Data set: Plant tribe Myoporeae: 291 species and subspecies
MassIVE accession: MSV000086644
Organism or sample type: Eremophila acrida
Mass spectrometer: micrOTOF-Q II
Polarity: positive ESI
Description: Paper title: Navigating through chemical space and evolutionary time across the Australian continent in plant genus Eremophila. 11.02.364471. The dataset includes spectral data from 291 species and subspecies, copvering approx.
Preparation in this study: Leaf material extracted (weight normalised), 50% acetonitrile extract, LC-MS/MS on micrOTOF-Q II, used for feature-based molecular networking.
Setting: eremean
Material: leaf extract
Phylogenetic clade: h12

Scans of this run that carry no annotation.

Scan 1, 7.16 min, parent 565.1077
Peak|Product m/z|INTENSITY
1|69.0314|17
2|73.0284|12
3|81.0335|27
4|85.0298|69
5|87.0062|19
6|97.0258|17
7|99.0434|26
8|105.0181|60
9|109.0290|79
10|110.0324|13
11|127.0392|147
12|128.0397|25
13|145.0506|49
14|147.0280|30
15|159.0309|73
16|177.0432|19
17|231.0462|42
18|317.0661|1000
19|318.0678|177
20|319.0737|24
21|319.2344|10
22|359.0847|12
23|462.0390|10

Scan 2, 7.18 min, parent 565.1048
Peak|Product m/z|INTENSITY
1|69.0340|36
2|81.0330|37
3|85.0290|82
4|87.0063|22
5|97.0312|25
6|105.0176|29
7|109.0306|47
8|127.0414|115
9|129.0184|16
10|145.0504|35
11|147.0293|28
12|159.0289|66
13|177.0384|13
14|219.0806|11
15|231.0477|27
16|317.0651|1000
17|318.0702|139
18|319.0693|36

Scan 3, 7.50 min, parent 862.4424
Peak|Product m/z|INTENSITY
1|111.1187|173
2|112.1210|50
3|115.0363|87
4|133.0513|63
5|150.0840|49
6|163.0606|59
7|177.0676|52
8|181.0801|55
9|243.1623|85
10|259.0868|104
11|273.1642|46
12|277.0977|54
13|291.1834|58
14|295.1011|395
15|309.2041|54
16|314.1142|58
17|423.2171|46
18|423.2860|60
19|440.2451|1000
20|441.2532|245
21|463.2828|46
22|555.8090|55

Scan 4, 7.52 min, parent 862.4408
Peak|Product m/z|INTENSITY
1|111.1183|135
2|115.0380|50
3|133.0490|81
4|133.1360|33
5|163.0585|76
6|181.0657|32
7|243.1574|84
8|259.0811|69
9|260.1042|26
10|273.1645|28
11|274.1902|41
12|291.1842|66
13|295.1027|390
14|296.0936|35
15|308.2145|37
16|423.1870|40
17|423.4317|29
18|440.2481|1000
19|441.2478|253
20|442.2590|28

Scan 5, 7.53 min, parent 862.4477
Peak|Product m/z|INTENSITY
1|96.9397|32
2|111.1182|162
3|112.1210|58
4|115.0464|32
5|133.0487|70
6|150.0770|26
7|163.0591|123
8|169.0486|27
9|181.0691|29
10|225.1664|37
11|243.1551|61
12|243.2436|26
13|255.1450|47
14|259.0793|83
15|273.1844|54
16|291.1874|59
17|295.1040|315
18|296.1035|65
19|308.2098|34
20|312.1367|30
21|346.2309|27
22|423.1792|27
23|423.2230|38
24|424.2451|31
25|440.2491|1000
26|441.2572|226
27|441.3260|74
28|442.2546|66

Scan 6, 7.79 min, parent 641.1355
Peak|Product m/z|INTENSITY
1|145.0248|42
2|177.0542|1000
3|178.0626|140
4|303.0472|105
5|303.1445|47
6|321.1153|82
7|325.1273|44
8|339.1096|95

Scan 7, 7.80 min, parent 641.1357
Peak|Product m/z|INTENSITY
1|89.0394|99
2|150.0663|51
3|177.0536|1000
4|178.0560|148
5|195.0663|55
6|274.1714|79
7|303.0517|178
8|304.0678|65
9|321.1017|113
10|339.1041|159
11|340.1140|59
12|494.1880|83

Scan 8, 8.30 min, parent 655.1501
Peak|Product m/z|INTENSITY
1|99.0529|54
2|147.0697|72
3|175.0371|49
4|207.0652|1000
5|207.1591|47
6|208.0676|173
7|287.0608|162
8|351.1034|70
9|351.1310|75
10|352.1113|50
11|369.1228|142
12|370.1133|48

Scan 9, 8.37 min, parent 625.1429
Peak|Product m/z|INTENSITY
1|177.0555|1000
2|178.0576|124
3|195.0655|51
4|287.0493|232
5|292.1116|47
6|317.0563|61
7|321.0959|102
8|339.1003|115
9|339.1517|127

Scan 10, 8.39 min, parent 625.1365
Peak|Product m/z|INTENSITY
1|145.0299|50
2|164.0442|35
3|177.0545|1000
4|178.0556|119
5|287.0576|168
6|288.0679|32
7|306.3533|32
8|321.0964|161
9|339.1014|135

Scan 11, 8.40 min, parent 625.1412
Peak|Product m/z|INTENSITY
1|145.0262|21
2|177.0543|1000
3|177.1454|20
4|178.0587|111
5|179.0720|21
6|287.0550|119
7|288.0587|30
8|321.0916|87
9|339.1050|96
10|339.1570|21

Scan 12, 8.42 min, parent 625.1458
Peak|Product m/z|INTENSITY
1|127.0552|21
2|145.0331|40
3|177.0556|1000
4|177.1281|23
5|178.0552|87
6|287.0529|157
7|288.0524|36
8|321.0963|74
9|339.1031|170
10|340.1289|28

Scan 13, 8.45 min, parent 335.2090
Peak|Product m/z|INTENSITY
1|81.0693|259
2|91.0572|132
3|93.0696|422
4|95.0862|117
5|105.0687|398
6|107.0858|371
7|109.1010|148
8|119.0869|392
9|121.1016|291
10|123.0434|105
11|131.0870|128
12|133.1015|1000
13|134.1044|207
14|135.0783|105
15|145.1006|243
16|146.1051|115
17|147.0802|237
18|147.1240|130
19|149.0581|138
20|157.1031|167
21|159.1151|292
22|165.0879|161
23|171.1170|129
24|177.1006|108
25|183.1160|134
26|197.1315|177
27|197.1664|126
28|199.1399|114

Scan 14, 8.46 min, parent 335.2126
Peak|Product m/z|INTENSITY
1|69.0676|103
2|81.0706|362
3|82.0735|87
4|91.0556|164
5|93.0700|356
6|105.0682|431
7|106.0742|104
8|107.0844|190
9|117.0666|101
10|119.0852|532
11|121.1047|202
12|122.1067|90
13|131.0863|128
14|133.1007|1000
15|134.1039|129
16|143.0829|120
17|145.0994|192
18|147.0847|107
19|147.1083|123
20|157.0989|143
21|159.1194|243
22|160.1187|104
23|161.1330|140
24|173.1356|89
25|183.1131|143
26|185.1338|86
27|197.1310|139
28|253.1922|98

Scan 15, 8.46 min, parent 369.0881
Peak|Product m/z|INTENSITY
1|81.0702|185
2|93.0356|48
3|93.0696|81
4|105.0741|71
5|107.0864|99
6|119.0872|77
7|121.1050|57
8|123.0766|45
9|131.1009|62
10|133.1031|65
11|134.1000|82
12|135.0416|45
13|135.0826|56
14|135.1130|104
15|147.1186|60
16|149.0240|1000
17|151.0409|142
18|152.0414|66
19|159.1203|105
20|171.1175|55
21|183.1311|59
22|189.0546|76
23|191.0966|45
24|211.1489|46
25|217.0515|59
26|309.0613|50
27|339.0875|224
28|340.0851|51

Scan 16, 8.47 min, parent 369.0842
Peak|Product m/z|INTENSITY
1|91.0534|74
2|93.0687|140
3|107.0867|118
4|113.0625|72
5|119.0838|270
6|121.0998|78
7|131.0823|73
8|133.1021|200
9|134.1149|69
10|135.0426|116
11|137.0884|67
12|145.1018|67
13|147.0781|74
14|147.1149|79
15|149.0246|1000
16|150.0217|109
17|151.0382|228
18|157.1041|74
19|159.1181|73
20|161.1025|81
21|165.0883|70
22|189.0558|256
23|217.0643|72
24|227.1717|87
25|231.1393|96
26|309.0852|81
27|339.0838|421
28|340.0827|121

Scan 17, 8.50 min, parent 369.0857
Peak|Product m/z|INTENSITY
1|81.0678|69
2|83.0854|54
3|93.0684|55
4|95.0506|75
5|95.0847|114
6|105.0673|81
7|107.0828|59
8|133.1008|79
9|135.0427|69
10|135.1095|68
11|149.0241|1000
12|150.0235|96
13|151.0409|116
14|159.1173|91
15|161.0595|79
16|161.1656|91
17|165.0930|71
18|169.1093|73
19|171.1137|80
20|177.1870|81
21|189.0596|92
22|211.1504|63
23|237.1468|62
24|299.2032|55
25|309.0754|69
26|339.0910|323

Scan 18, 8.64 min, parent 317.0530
Peak|Product m/z|INTENSITY
1|79.0539|86
2|81.0699|167
3|93.0733|215
4|105.0726|293
5|107.0864|167
6|109.1005|126
7|119.0863|232
8|121.1005|143
9|124.0846|63
10|133.1096|137
11|134.0997|61
12|135.1165|88
13|143.0815|61
14|145.0971|211
15|147.1153|76
16|149.0958|98
17|159.1200|120
18|171.0778|177
19|171.1195|73
20|172.1417|60
21|183.1152|72
22|213.1261|133
23|225.1251|126
24|225.1609|76
25|274.0495|66
26|301.0310|91
27|302.0424|1000
28|303.0418|219

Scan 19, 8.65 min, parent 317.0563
Peak|Product m/z|INTENSITY
1|79.0549|73
2|81.0691|133
3|91.0545|168
4|93.0722|123
5|95.0798|68
6|105.0718|223
7|107.0852|138
8|109.1012|98
9|111.0782|62
10|119.0857|207
11|121.0641|186
12|121.0994|165
13|131.0930|91
14|133.1012|243
15|135.0477|65
16|143.0819|135
17|145.1100|127
18|149.0891|66
19|159.1149|167
20|163.1188|64
21|173.1317|73
22|185.0939|89
23|185.1344|62
24|209.1289|68
25|213.1678|68
26|301.0381|72
27|302.0444|1000
28|303.0483|246

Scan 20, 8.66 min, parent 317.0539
Peak|Product m/z|INTENSITY
1|67.0552|96
2|79.0550|243
3|81.0695|247
4|91.0535|194
5|93.0705|145
6|95.0847|279
7|105.0680|135
8|107.0892|222
9|109.1010|73
10|119.0868|114
11|121.0625|117
12|121.1056|106
13|122.1181|88
14|131.0839|145
15|133.1001|393
16|135.1190|79
17|145.1013|164
18|147.1173|102
19|159.1213|113
20|161.0970|159
21|161.1310|72
22|170.1061|66
23|171.0800|72
24|173.1281|77
25|213.1252|121
26|225.1641|147
27|302.0434|1000
28|303.0446|287

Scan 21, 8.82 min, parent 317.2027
Peak|Product m/z|INTENSITY
1|69.0710|130
2|81.0707|268
3|83.0852|128
4|105.0662|105
5|107.0800|147
6|109.1041|148
7|119.0872|150
8|120.0879|111
9|131.0855|159
10|133.1001|288
11|145.0627|194
12|145.1017|102
13|157.0638|200
14|159.0805|230
15|161.0927|162
16|171.0789|558
17|183.0797|109
18|185.0994|260
19|187.1083|148
20|199.1122|159
21|201.0870|121
22|213.1269|1000
23|214.1308|238
24|225.1283|807
25|226.1281|196
26|239.1406|161
27|269.1941|120
28|281.1864|242

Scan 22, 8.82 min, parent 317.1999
Peak|Product m/z|INTENSITY
1|69.0676|185
2|81.0692|99
3|83.0851|80
4|107.0853|71
5|109.1015|160
6|121.0980|70
7|133.1015|107
8|145.0639|112
9|157.0655|242
10|159.0804|282
11|171.0818|510
12|172.0863|108
13|173.0936|89
14|185.0957|134
15|189.0921|122
16|197.0986|95
17|199.1190|140
18|211.1114|105
19|213.1284|1000
20|214.1308|177
21|225.1279|744
22|226.1334|150
23|227.1416|91
24|231.1373|82
25|239.1445|77
26|239.1754|80
27|269.1932|129
28|281.1924|240

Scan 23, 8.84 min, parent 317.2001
Peak|Product m/z|INTENSITY
1|69.0727|49
2|81.0695|75
3|83.0837|55
4|109.1021|76
5|145.0662|62
6|157.0640|169
7|159.0827|164
8|159.1188|52
9|171.0816|619
10|172.0827|65
11|173.0990|74
12|185.0975|143
13|187.1196|103
14|189.0913|72
15|197.0966|95
16|198.1030|46
17|199.1138|201
18|211.1115|79
19|213.1282|1000
20|214.1298|207
21|225.1274|915
22|226.1331|183
23|227.1433|80
24|231.1357|62
25|239.1477|149
26|269.1904|134
27|281.1878|217
28|299.2049|53

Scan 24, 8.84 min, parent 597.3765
Peak|Product m/z|INTENSITY
1|77.0592|22
2|136.0903|20
3|225.1465|22
4|243.1498|31
5|279.1878|22
6|281.1955|63
7|282.1983|26
8|297.1884|101
9|299.2008|1000
10|300.2012|227
11|301.2098|63
12|311.2026|145
13|312.2103|45
14|313.2168|63
15|314.2170|71
16|321.2506|22
17|339.2333|25
18|440.4991|22
19|541.3350|143
20|542.3356|59
21|543.3608|22
22|580.3985|23

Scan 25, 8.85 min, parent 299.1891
Peak|Product m/z|INTENSITY
1|67.0510|74
2|69.0700|120
3|79.0520|149
4|105.0681|83
5|133.0980|84
6|145.0966|77
7|169.1036|78
8|171.0818|125
9|183.0795|174
10|183.1158|87
11|184.0887|97
12|195.0825|67
13|196.0860|67
14|197.0956|118
15|199.1077|108
16|201.1593|74
17|207.1134|95
18|210.1040|108
19|211.1335|120
20|213.1256|121
21|225.1261|1000
22|226.1309|112
23|238.1331|86
24|239.1414|611
25|253.1664|92
26|266.1657|108
27|281.1930|772
28|282.1897|264

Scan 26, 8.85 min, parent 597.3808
Peak|Product m/z|INTENSITY
1|225.1177|13
2|281.1882|42
3|293.2099|19
4|297.1810|42
5|299.1222|13
6|299.2002|1000
7|299.3152|18
8|300.2065|174
9|301.2057|13
10|311.2005|61
11|312.2197|19
12|313.2154|61
13|314.2130|15
14|341.2500|16
15|467.2547|14
16|474.2817|14
17|485.2686|17
18|523.3272|17
19|524.3250|19
20|541.3302|159
21|541.4753|22
22|542.3315|70
23|543.3153|29
24|543.3950|13
25|579.3952|33
26|580.3658|13

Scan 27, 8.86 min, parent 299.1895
Peak|Product m/z|INTENSITY
1|69.0687|77
2|79.0545|65
3|91.0583|62
4|95.0836|93
5|119.0831|91
6|155.0852|63
7|159.0775|64
8|171.0763|123
9|183.0800|92
10|185.0959|86
11|197.1002|173
12|199.1100|66
13|210.0968|73
14|211.1093|195
15|213.1283|160
16|223.1091|77
17|223.1407|77
18|224.1269|69
19|225.1267|838
20|226.1345|135
21|237.1317|81
22|238.1349|175
23|239.1417|396
24|252.1569|76
25|253.1517|65
26|257.1484|81
27|281.1892|1000
28|282.1853|269

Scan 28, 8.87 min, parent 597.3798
Peak|Product m/z|INTENSITY
1|225.1259|10
2|227.1525|12
3|241.1228|12
4|245.1537|15
5|280.2047|10
6|281.1940|67
7|297.1844|54
8|298.1953|22
9|299.2001|1000
10|299.3503|12
11|300.2096|127
12|301.2088|16
13|311.1963|55
14|312.2114|10
15|313.2165|40
16|314.2113|10
17|340.2709|11
18|386.1714|10
19|523.3213|22
20|541.3329|161
21|542.3348|54

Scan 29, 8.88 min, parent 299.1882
Peak|Product m/z|INTENSITY
1|67.0545|80
2|121.1006|84
3|145.1019|138
4|147.0779|74
5|159.0756|94
6|171.0777|125
7|183.0801|116
8|185.0956|76
9|196.0856|131
10|197.0972|161
11|197.1300|114
12|199.1139|118
13|210.1048|95
14|211.1087|369
15|213.1282|125
16|223.1167|104
17|224.1170|93
18|225.1282|974
19|226.1309|370
20|227.1369|80
21|238.1387|210
22|239.1475|550
23|240.1408|121
24|253.1479|125
25|256.1469|94
26|257.1598|80
27|281.1913|1000
28|282.1941|355

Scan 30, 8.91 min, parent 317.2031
Peak|Product m/z|INTENSITY
1|69.0695|115
2|81.0701|76
3|105.0669|58
4|109.1015|108
5|119.0861|50
6|133.0996|124
7|145.0640|80
8|157.0640|122
9|159.0804|158
10|171.0802|396
11|172.0894|55
12|173.0931|50
13|185.0979|113
14|187.1108|97
15|189.0945|81
16|197.0913|85
17|199.1141|110
18|201.1253|76
19|211.1109|74
20|212.1187|73
21|213.1272|1000
22|214.1325|118
23|225.1281|689
24|226.1317|130
25|227.1449|80
26|239.1453|118
27|269.1883|74
28|281.1924|185

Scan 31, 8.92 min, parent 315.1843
Peak|Product m/z|INTENSITY
1|69.0696|109
2|81.0680|164
3|93.0681|147
4|95.0865|73
5|105.0717|81
6|107.0832|81
7|109.1017|112
8|119.0847|189
9|121.1013|97
10|133.1032|99
11|145.0628|138
12|145.0998|101
13|157.0652|108
14|159.0800|207
15|171.0813|598
16|183.1124|97
17|185.0975|270
18|189.0921|120
19|197.0974|79
20|199.1089|125
21|211.1086|102
22|213.1254|1000
23|215.1428|83
24|225.1255|944
25|231.1391|139
26|239.1443|155
27|269.1893|114
28|281.1927|133

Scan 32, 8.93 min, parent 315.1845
Peak|Product m/z|INTENSITY
1|79.0549|144
2|81.0729|283
3|83.0847|120
4|93.0696|203
5|95.0829|146
6|105.0686|168
7|107.0853|185
8|109.1024|150
9|119.0872|286
10|121.1016|178
11|123.0454|124
12|133.1023|278
13|143.0861|136
14|145.1019|249
15|147.0759|135
16|159.0782|229
17|159.1143|149
18|161.0971|119
19|171.0806|534
20|183.1125|135
21|185.0911|137
22|197.1000|119
23|199.1201|203
24|213.1249|1000
25|225.1277|963
26|239.1401|206
27|269.1865|150
28|281.1919|200

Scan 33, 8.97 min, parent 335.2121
Peak|Product m/z|INTENSITY
1|67.0522|129
2|79.0552|131
3|81.0703|798
4|91.0524|153
5|93.0701|374
6|95.0852|246
7|105.0677|439
8|107.0841|250
9|111.0782|116
10|117.0688|146
11|119.0850|496
12|120.0901|137
13|121.1022|204
14|123.1184|111
15|133.1008|1000
16|134.1033|143
17|135.1141|99
18|143.0866|236
19|145.1030|295
20|147.0817|152
21|147.1181|207
22|148.1237|137
23|149.1256|106
24|159.1164|393
25|163.1125|115
26|173.1306|133
27|187.1423|128
28|197.1305|332

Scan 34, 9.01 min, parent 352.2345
Peak|Product m/z|INTENSITY
1|81.0717|152
2|93.0705|185
3|109.0987|93
4|119.0830|89
5|159.0795|244
6|159.1188|117
7|161.0931|97
8|161.1288|88
9|171.0850|147
10|171.1201|121
11|189.0907|109
12|197.0959|143
13|199.1072|166
14|201.1197|100
15|211.1094|216
16|213.1273|297
17|214.1320|106
18|217.1161|99
19|225.1279|774
20|231.1336|113
21|239.1432|437
22|240.1550|160
23|243.1358|206
24|253.1584|145
25|269.1926|107
26|281.1899|1000
27|282.2072|210
28|299.1988|222

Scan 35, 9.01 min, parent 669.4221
Peak|Product m/z|INTENSITY
1|109.1018|50
2|261.1434|129
3|269.1890|80
4|281.1937|293
5|282.2075|106
6|287.2004|48
7|299.2000|1000
8|300.2031|295
9|317.2093|536
10|318.2133|149
11|318.3033|48
12|319.2291|91
13|488.2935|54
14|541.3231|62
15|561.3672|66
16|579.3596|69
17|579.4223|46
18|580.3813|57
19|580.4712|48
20|597.3944|241
21|598.4013|143
22|599.4087|84
23|615.4094|80

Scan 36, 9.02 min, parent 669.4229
Peak|Product m/z|INTENSITY
1|109.1001|84
2|110.0938|39
3|110.1142|38
4|199.1025|38
5|213.1311|45
6|231.1341|57
7|243.1305|36
8|244.1650|36
9|261.1414|90
10|269.1891|144
11|270.1920|39
12|271.1990|64
13|281.1893|185
14|282.1870|63
15|299.2014|1000
16|300.2024|203
17|301.2086|45
18|317.2103|617
19|318.2088|101
20|541.3295|77
21|579.3784|121
22|597.3864|240
23|597.5466|43
24|598.3958|99
25|599.3931|44
26|615.4168|88
27|616.4377|72
28|627.2046|38

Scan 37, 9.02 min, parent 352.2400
Peak|Product m/z|INTENSITY
1|81.0709|88
2|95.0833|105
3|105.0705|71
4|119.1019|74
5|147.1102|71
6|159.0821|104
7|171.0806|101
8|185.0937|124
9|187.1181|103
10|189.0893|98
11|191.1039|74
12|199.1120|134
13|201.1259|94
14|211.1115|148
15|213.1267|507
16|214.1275|102
17|217.1331|72
18|225.1284|764
19|226.1358|186
20|231.1381|86
21|239.1448|272
22|241.1628|82
23|243.1374|184
24|253.1599|219
25|269.1892|90
26|281.1904|1000
27|282.1932|330
28|299.1987|310

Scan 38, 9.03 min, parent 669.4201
Peak|Product m/z|INTENSITY
1|109.1032|31
2|187.1155|29
3|197.1008|27
4|215.1470|28
5|225.1261|38
6|253.1587|29
7|261.1502|43
8|269.1837|92
9|270.1963|31
10|281.1873|197
11|282.1906|45
12|299.2004|1000
13|300.2056|292
14|316.8824|27
15|317.2094|622
16|318.2130|166
17|417.3308|29
18|541.3260|65
19|542.3274|69
20|567.4352|33
21|579.3774|48
22|597.3938|250
23|598.3958|121
24|599.3830|41
25|615.4005|49
26|615.5345|29
27|616.3987|43
28|616.4637|29

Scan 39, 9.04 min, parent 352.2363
Peak|Product m/z|INTENSITY
1|81.0702|49
2|93.0680|52
3|159.0777|68
4|161.0929|41
5|171.0760|74
6|173.0934|51
7|175.1023|42
8|185.0942|52
9|187.1145|41
10|189.0935|63
11|197.0997|44
12|199.1120|58
13|201.1268|55
14|211.1119|99
15|213.1277|245
16|214.1331|44
17|225.1302|428
18|226.1335|63
19|231.1417|41
20|239.1450|227
21|240.1411|46
22|243.1416|56
23|253.1598|131
24|261.1441|68
25|269.1933|89
26|281.1899|1000
27|282.1965|132
28|299.2055|170

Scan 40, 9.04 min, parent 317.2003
Peak|Product m/z|INTENSITY
1|145.0662|69
2|157.0619|74
3|159.0812|98
4|161.0963|142
5|171.0813|265
6|173.0942|111
7|185.0958|92
8|187.1140|72
9|191.1055|75
10|197.0944|172
11|198.1012|75
12|199.1120|126
13|211.1122|237
14|212.1190|70
15|213.1274|339
16|215.1392|73
17|225.1280|626
18|226.1316|190
19|227.1402|83
20|238.1333|76
21|239.1440|463
22|240.1470|155
23|243.1370|65
24|252.1530|150
25|253.1586|226
26|281.1888|1000
27|282.1963|208
28|299.1988|130

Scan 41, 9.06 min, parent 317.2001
Peak|Product m/z|INTENSITY
1|81.0692|78
2|157.0623|65
3|159.0823|121
4|161.0975|132
5|171.0814|246
6|173.0971|131
7|185.0958|88
8|187.1104|65
9|189.0919|98
10|197.0964|164
11|198.1025|78
12|199.1110|179
13|211.1103|209
14|212.1122|75
15|213.1275|416
16|214.1299|99
17|225.1275|755
18|226.1312|142
19|227.1473|122
20|238.1340|89
21|239.1424|494
22|240.1478|94
23|243.1366|76
24|252.1528|77
25|253.1601|274
26|281.1894|1000
27|282.1939|240
28|299.2018|154

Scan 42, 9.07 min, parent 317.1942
Peak|Product m/z|INTENSITY
1|81.0698|112
2|133.1021|73
3|145.0648|145
4|147.0798|69
5|157.0680|84
6|159.0793|160
7|161.0977|183
8|171.0798|339
9|173.0952|155
10|197.0961|207
11|197.1294|107
12|199.1128|146
13|210.1003|82
14|211.1142|181
15|213.1287|445
16|225.1263|895
17|226.1326|206
18|227.1403|156
19|239.1421|564
20|240.1485|108
21|243.1359|97
22|252.1499|122
23|253.1593|339
24|254.1605|65
25|281.1914|1000
26|282.1941|171
27|299.2026|154
28|300.1939|78

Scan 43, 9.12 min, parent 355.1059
Peak|Product m/z|INTENSITY
1|93.0693|24
2|117.0861|23
3|133.1052|22
4|135.0453|1000
5|136.0472|92
6|137.0578|169
7|143.0493|20
8|151.0412|138
9|152.0394|21
10|159.0845|24
11|161.0936|27
12|161.1393|30
13|163.0482|21
14|171.0801|20
15|175.0764|51
16|177.1027|31
17|203.1037|20
18|204.0996|27
19|205.0782|46
20|213.1335|28
21|215.1157|23
22|226.1383|37
23|253.1519|26
24|267.1084|22
25|282.1949|56
26|307.0730|27
27|325.1119|78
28|326.1135|28

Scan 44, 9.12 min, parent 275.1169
Peak|Product m/z|INTENSITY
1|141.0698|91
2|143.0822|99
3|153.0674|95
4|155.0860|99
5|157.0639|367
6|159.0809|130
7|165.0760|71
8|171.0814|850
9|172.0833|163
10|179.0895|112
11|181.1030|131
12|183.0758|87
13|183.1188|166
14|184.0882|168
15|185.0935|146
16|197.0987|99
17|198.1082|165
18|201.0525|246
19|211.1151|332
20|212.1166|170
21|213.1272|681
22|214.1274|91
23|215.0674|361
24|229.0814|105
25|229.1165|92
26|239.1055|1000
27|240.1101|87
28|257.1182|218

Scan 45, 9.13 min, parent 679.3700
Peak|Product m/z|INTENSITY
1|123.1160|40
2|189.0535|84
3|191.0625|22
4|203.0694|161
5|213.1252|29
6|217.0886|50
7|228.8971|27
8|231.1056|29
9|243.0883|21
10|257.1144|96
11|261.1096|21
12|269.1835|41
13|275.1290|845
14|276.1317|189
15|277.1323|29
16|285.1505|30
17|295.1525|27
18|297.1951|22
19|299.2076|52
20|301.1744|27
21|313.1787|532
22|314.1816|131
23|315.1877|24
24|331.1906|1000
25|332.1893|218
26|333.2044|21
27|607.3837|29
28|611.3878|22

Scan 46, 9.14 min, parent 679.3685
Peak|Product m/z|INTENSITY
1|111.1211|25
2|123.1165|56
3|189.0582|38
4|201.0631|30
5|203.0701|145
6|215.0691|28
7|218.0780|26
8|243.1098|26
9|246.8886|28
10|257.1140|116
11|258.1268|32
12|263.1649|23
13|267.1704|24
14|275.1272|1000
15|276.1333|136
16|285.1301|27
17|295.3176|25
18|301.1723|22
19|313.1792|544
20|314.1884|116
21|315.1862|32
22|317.2004|22
23|331.1917|816
24|332.1967|214
25|333.2196|25
26|334.2039|30
27|352.1187|23
28|520.5375|24

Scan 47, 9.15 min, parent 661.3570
Peak|Product m/z|INTENSITY
1|149.0243|37
2|257.1154|40
3|274.8795|21
4|275.1277|1000
5|276.1278|108
6|291.1775|24
7|313.1784|290
8|314.1895|60
9|330.9973|22
10|331.1914|456
11|332.1935|101

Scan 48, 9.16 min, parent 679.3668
Peak|Product m/z|INTENSITY
1|109.1019|28
2|145.0654|38
3|189.0554|89
4|203.0716|95
5|205.0890|37
6|215.0757|39
7|216.0705|25
8|231.1056|29
9|243.0978|51
10|245.1445|26
11|257.1205|223
12|275.1267|829
13|276.1258|199
14|277.1344|44
15|295.1848|26
16|301.1867|30
17|313.1814|435
18|314.1801|187
19|331.1897|1000
20|332.1916|184
21|333.1936|28
22|587.2904|26

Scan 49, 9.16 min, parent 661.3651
Peak|Product m/z|INTENSITY
1|271.1978|49
2|275.1276|1000
3|276.1312|140
4|295.1744|31
5|313.1830|227
6|314.1856|45
7|315.1955|53
8|331.1884|364
9|332.1931|119

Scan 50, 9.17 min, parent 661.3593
Peak|Product m/z|INTENSITY
1|257.1127|92
2|275.1282|1000
3|276.1401|123
4|281.1849|49
5|313.1808|197
6|331.1929|543
7|331.2743|112
8|332.1973|81
9|485.9624|47
10|587.3934|56

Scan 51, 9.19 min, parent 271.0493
Peak|Product m/z|INTENSITY
1|81.0678|396
2|97.0672|247
3|105.0676|362
4|107.9594|277
5|111.0074|277
6|119.0484|328
7|131.0864|294
8|153.0180|1000
9|213.1648|213
